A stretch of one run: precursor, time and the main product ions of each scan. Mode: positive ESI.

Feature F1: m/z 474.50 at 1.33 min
DOMINANT, 25-100%: m/z 80.947 / 191.041 / 198.863 / 206.893 / 208.891 / 216.922 / 218.920 / 226.951 / 254.823 / 256.820 / 280.092
INTERMEDIATE, 5-25%: m/z 96.921 / 158.964 / 196.865 / 232.896 / 258.818 / 264.852 / 266.850

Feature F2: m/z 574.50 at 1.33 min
DOMINANT, 25-100%: m/z 191.041 / 206.894 / 208.891 / 216.923 / 218.921 / 226.952 / 254.824 / 256.821 / 392.797
INTERMEDIATE, 5-25%: m/z 198.862 / 232.898 / 258.818 / 264.853 / 266.851 / 382.769 / 390.800 / 440.727 / 450.758

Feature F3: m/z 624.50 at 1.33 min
DOMINANT, 25-100%: m/z 191.040 / 206.893 / 216.922 / 218.919 / 226.951 / 232.896 / 254.823 / 256.820 / 258.817 / 264.852 / 266.850 / 382.766 / 392.795
INTERMEDIATE, 5-25%: m/z 208.890 / 372.740 / 384.764 / 390.797 / 508.713

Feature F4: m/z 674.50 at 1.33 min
DOMINANT, 25-100%: m/z 191.040 / 206.894 / 216.923 / 218.920 / 226.951 / 232.896 / 254.824 / 256.820
INTERMEDIATE, 5-25%: m/z 266.851 / 382.766 / 390.799 / 392.796 / 400.827 / 402.824 / 430.697 / 432.693 / 566.671 / 654.714

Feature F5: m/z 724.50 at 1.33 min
DOMINANT, 25-100%: m/z 216.923 / 218.921 / 226.953 / 232.898 / 392.798 / 576.701 / 704.646
INTERMEDIATE, 5-25%: m/z 191.041 / 206.893 / 256.821 / 382.768 / 390.799 / 586.731 / 702.652 / 706.640 / 712.676 / 714.669 / 718.625

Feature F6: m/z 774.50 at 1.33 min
DOMINANT, 25-100%: m/z 191.041 / 216.923 / 218.920 / 226.952 / 232.898 / 392.798 / 430.698 / 634.659 / 636.656 / 750.572 / 752.579 / 754.568 / 760.609 / 762.600 / 764.593 / 766.578 / 770.635 / 772.632

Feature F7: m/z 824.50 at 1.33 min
DOMINANT, 25-100%: m/z 216.923 / 226.952 / 568.666 / 624.628 / 694.613 / 780.441 / 800.499 / 802.504 / 804.492 / 806.487 / 808.531 / 810.532 / 812.533 / 814.521 / 816.528 / 818.565 / 820.566 / 822.559

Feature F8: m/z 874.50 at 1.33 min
DOMINANT, 25-100%: m/z 216.922 / 226.952 / 790.473 / 792.470 / 798.494 / 800.501 / 802.494 / 804.492 / 806.491 / 808.523 / 810.532 / 812.524 / 814.516 / 820.558 / 822.546 / 856.576 / 866.572 / 868.526

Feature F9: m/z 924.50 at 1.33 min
DOMINANT, 25-100%: m/z 216.922 / 226.951 / 792.476 / 794.471 / 796.480 / 798.493 / 800.503 / 802.495 / 804.490 / 806.469 / 810.529 / 812.522 / 814.511 / 902.552 / 904.546 / 908.588 / 912.539 / 916.572

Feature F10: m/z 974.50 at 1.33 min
DOMINANT, 25-100%: m/z 216.923 / 780.448 / 782.450 / 790.475 / 792.480 / 794.471 / 798.469 / 802.501 / 952.500 / 954.528 / 956.530 / 958.536 / 960.511 / 962.523 / 964.549 / 965.508 / 968.525 / 970.509

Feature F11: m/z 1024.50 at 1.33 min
DOMINANT, 25-100%: m/z 216.922 / 226.951 / 782.441 / 784.438 / 798.466 / 1002.471 / 1004.471 / 1006.454 / 1008.451 / 1009.475 / 1010.443 / 1012.471 / 1014.474 / 1016.485 / 1018.480 / 1020.473 / 1022.488 / 1024.502

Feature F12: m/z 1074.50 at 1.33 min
DOMINANT, 25-100%: m/z 216.922 / 790.475 / 792.457 / 798.488 / 800.495 / 810.523 / 1052.413 / 1054.402 / 1056.389 / 1057.447 / 1058.429 / 1060.430 / 1062.427 / 1064.425 / 1066.423 / 1068.405 / 1070.427 / 1072.453

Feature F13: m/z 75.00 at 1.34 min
DOMINANT, 25-100%: m/z 53.003 / 53.040 / 56.051 / 59.049 / 64.016 / 65.039 / 72.080
INTERMEDIATE, 5-25%: m/z 51.024 / 54.047 / 55.051 / 61.028 / 61.527 / 62.024 / 63.023 / 69.044 / 70.017 / 70.069 / 73.086

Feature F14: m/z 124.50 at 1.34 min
DOMINANT, 25-100%: m/z 80.947 / 82.943
INTERMEDIATE, 5-25%: m/z 56.049 / 64.015 / 70.064 / 84.044 / 84.080 / 90.975 / 104.104

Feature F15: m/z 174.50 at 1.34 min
DOMINANT, 25-100%: m/z 70.066 / 80.949 / 82.946 / 90.978
INTERMEDIATE, 5-25%: m/z 60.055 / 84.081 / 96.922 / 110.073 / 116.072 / 130.092 / 138.908 / 140.905 / 151.049 / 152.031 / 156.079 / 157.085 / 158.093 / 171.101

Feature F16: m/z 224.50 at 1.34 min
DOMINANT, 25-100%: m/z 80.948 / 82.945 / 90.977 / 191.042 / 203.054
INTERMEDIATE, 5-25%: m/z 96.922 / 98.920 / 134.020 / 158.965 / 159.053 / 164.920 / 177.061 / 202.068 / 204.058 / 205.062 / 218.089 / 219.031 / 219.084

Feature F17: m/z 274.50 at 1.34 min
DOMINANT, 25-100%: m/z 80.947 / 82.944 / 104.107 / 221.018
INTERMEDIATE, 5-25%: m/z 86.096 / 90.976 / 96.921 / 138.906 / 140.903 / 191.040 / 196.865 / 203.053 / 206.896 / 208.892 / 216.924 / 219.083 / 222.022 / 236.993

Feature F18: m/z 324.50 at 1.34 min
DOMINANT, 25-100%: m/z 80.947 / 82.944 / 191.039 / 203.053 / 206.893 / 216.922 / 221.017 / 280.091
INTERMEDIATE, 5-25%: m/z 90.975 / 96.921 / 104.106 / 196.864 / 198.862 / 208.890 / 218.919 / 256.820 / 281.096 / 301.140

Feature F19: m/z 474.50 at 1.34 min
DOMINANT, 25-100%: m/z 80.946 / 191.041 / 206.893 / 208.891 / 216.923 / 218.921 / 226.952 / 254.825 / 256.821 / 280.093
INTERMEDIATE, 5-25%: m/z 158.965 / 196.865 / 198.862 / 221.018 / 232.898 / 258.818 / 266.850 / 467.103

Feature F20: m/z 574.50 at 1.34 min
DOMINANT, 25-100%: m/z 191.040 / 198.861 / 206.893 / 208.891 / 216.922 / 218.919 / 226.950 / 254.823 / 256.820 / 258.817 / 264.852 / 266.849 / 392.796
INTERMEDIATE, 5-25%: m/z 196.865 / 232.896 / 280.091 / 382.767 / 390.797

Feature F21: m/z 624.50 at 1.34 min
DOMINANT, 25-100%: m/z 191.040 / 206.893 / 216.922 / 218.919 / 226.951 / 232.896 / 254.823 / 256.820 / 258.817 / 264.851 / 266.848 / 382.765 / 392.796
INTERMEDIATE, 5-25%: m/z 208.891 / 380.770 / 384.763 / 390.796 / 508.710

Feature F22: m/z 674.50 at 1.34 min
DOMINANT, 25-100%: m/z 191.040 / 206.893 / 216.922 / 218.920 / 226.950 / 232.896 / 256.820
INTERMEDIATE, 5-25%: m/z 254.823 / 264.853 / 382.766 / 390.799 / 392.794 / 400.827 / 402.821 / 430.694 / 432.691 / 528.768 / 566.669

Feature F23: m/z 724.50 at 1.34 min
DOMINANT, 25-100%: m/z 191.041 / 216.924 / 218.921 / 226.953 / 232.898 / 256.822 / 576.704 / 702.650 / 704.642 / 712.679 / 722.701
INTERMEDIATE, 5-25%: m/z 203.054 / 206.896 / 382.768 / 392.796 / 508.714 / 578.701 / 586.732

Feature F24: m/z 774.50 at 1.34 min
DOMINANT, 25-100%: m/z 191.041 / 216.924 / 218.921 / 226.952 / 232.897 / 382.770 / 392.799 / 508.720 / 548.607 / 634.659 / 752.577 / 754.570 / 760.609 / 762.601 / 764.597 / 766.583 / 770.635 / 772.630

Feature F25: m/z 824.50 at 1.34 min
DOMINANT, 25-100%: m/z 216.923 / 226.951 / 498.685 / 684.587 / 780.447 / 782.444 / 800.501 / 802.502 / 804.497 / 806.481 / 808.537 / 810.535 / 812.531 / 814.520 / 816.537 / 818.565 / 820.566 / 822.549

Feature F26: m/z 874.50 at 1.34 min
DOMINANT, 25-100%: m/z 216.923 / 226.952 / 782.437 / 790.471 / 792.474 / 796.459 / 798.501 / 800.501 / 802.497 / 804.489 / 806.483 / 808.535 / 810.528 / 812.530 / 814.511 / 818.548 / 852.591 / 856.589

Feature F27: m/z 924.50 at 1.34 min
DOMINANT, 25-100%: m/z 216.922 / 226.952 / 790.473 / 792.477 / 794.463 / 796.450 / 798.492 / 800.502 / 802.501 / 804.500 / 806.479 / 808.530 / 810.532 / 812.527 / 902.550 / 904.535 / 908.575 / 914.538

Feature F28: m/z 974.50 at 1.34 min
DOMINANT, 25-100%: m/z 216.922 / 226.951 / 782.441 / 784.442 / 788.468 / 790.461 / 792.464 / 816.494 / 952.516 / 954.540 / 956.526 / 958.532 / 960.522 / 962.526 / 964.548 / 966.562 / 968.563 / 970.520

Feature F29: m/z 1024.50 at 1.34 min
DOMINANT, 25-100%: m/z 216.923 / 782.444 / 784.440 / 790.472 / 796.442 / 810.519 / 1002.455 / 1004.473 / 1006.465 / 1008.452 / 1010.455 / 1012.484 / 1014.486 / 1016.485 / 1018.473 / 1020.491 / 1022.497 / 1024.498

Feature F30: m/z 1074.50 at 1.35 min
DOMINANT, 25-100%: m/z 792.471 / 800.502 / 802.498 / 806.488 / 816.483 / 818.518 / 1052.418 / 1054.407 / 1056.410 / 1057.432 / 1059.479 / 1060.431 / 1062.425 / 1064.415 / 1066.409 / 1068.419 / 1070.433 / 1072.440

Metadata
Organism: Homo sapiens
Instrument: TripleTOF 5600+
Study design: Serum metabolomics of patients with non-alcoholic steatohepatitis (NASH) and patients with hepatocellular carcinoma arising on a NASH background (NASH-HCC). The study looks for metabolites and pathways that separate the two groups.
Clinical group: NASH with hepatocellular carcinoma
Material: serum
Method: SWATH positive mode
Project: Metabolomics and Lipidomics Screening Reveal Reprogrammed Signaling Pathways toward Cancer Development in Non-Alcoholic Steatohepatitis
